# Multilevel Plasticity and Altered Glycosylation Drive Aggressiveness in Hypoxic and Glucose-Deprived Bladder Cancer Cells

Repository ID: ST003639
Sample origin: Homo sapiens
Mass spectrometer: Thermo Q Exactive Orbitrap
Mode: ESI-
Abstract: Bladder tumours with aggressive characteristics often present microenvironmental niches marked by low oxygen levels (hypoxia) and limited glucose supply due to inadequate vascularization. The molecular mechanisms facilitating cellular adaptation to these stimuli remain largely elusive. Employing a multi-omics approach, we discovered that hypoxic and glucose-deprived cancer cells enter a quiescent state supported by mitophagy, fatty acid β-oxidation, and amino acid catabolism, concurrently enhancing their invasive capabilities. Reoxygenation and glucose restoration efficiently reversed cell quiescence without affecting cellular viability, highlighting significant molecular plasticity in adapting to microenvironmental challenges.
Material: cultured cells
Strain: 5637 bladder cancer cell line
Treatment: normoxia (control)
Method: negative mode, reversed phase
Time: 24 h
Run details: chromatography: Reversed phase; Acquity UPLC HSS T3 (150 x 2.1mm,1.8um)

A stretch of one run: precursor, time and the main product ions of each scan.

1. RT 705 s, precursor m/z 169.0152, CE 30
Vs (50-100%): [65.9973	89.9467	114.0089	134.8646	142.0041]
S (15-50%): [90.0087	132.8674	142.0147	169.0154]
M (4-15%): [165.1848]

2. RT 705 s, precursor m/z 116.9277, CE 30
Vs (50-100%): [66.0086	116.9277]
S (15-50%): [99.9248]
M (4-15%): [90.0088]
W (0-4%): [100.9250]

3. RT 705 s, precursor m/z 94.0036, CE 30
Vs (50-100%): [94.0037]
S (15-50%): [66.0086]
M (4-15%): [65.9973	67.0006	79.9563]
W (0-4%): [64.0715]

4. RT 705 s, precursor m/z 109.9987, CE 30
Vs (50-100%): [109.9987]
M (4-15%): [65.9973	99.9248]
W (0-4%): [58.0315	64.0055	66.0086]

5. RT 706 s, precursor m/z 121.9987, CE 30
Vs (50-100%): [61.9871	96.0194]
S (15-50%): [79.9562	94.9797	121.9987]
M (4-15%): [52.0057	64.0055	81.8997]

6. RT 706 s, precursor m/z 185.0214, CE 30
Vs (50-100%): [90.0087]
S (15-50%): [185.0219]
M (4-15%): [66.0084	118.0149]
W (0-4%): [68.9946	91.0115	165.1768]

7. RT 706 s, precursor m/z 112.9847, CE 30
Vs (50-100%): [68.9946]
W (0-4%): [112.9848]

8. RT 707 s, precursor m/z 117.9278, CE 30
Vs (50-100%): [66.0086]
M (4-15%): [117.9278]
W (0-4%): [100.9249]

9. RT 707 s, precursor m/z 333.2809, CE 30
Vs (50-100%): [333.2811]
M (4-15%): [76.0216	103.0673	165.1710	171.8412]

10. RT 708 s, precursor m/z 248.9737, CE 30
Vs (50-100%): [248.9740]
M (4-15%): [114.0016	165.0983	165.1686	170.9866	179.1602	188.1845]

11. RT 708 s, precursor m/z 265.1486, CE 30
Vs (50-100%): [96.9591	265.1488]
W (0-4%): [165.1648]

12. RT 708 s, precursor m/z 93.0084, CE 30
Vs (50-100%): [65.9973	93.0084]
S (15-50%): [65.0133]
W (0-4%): [86.0581	87.0876]
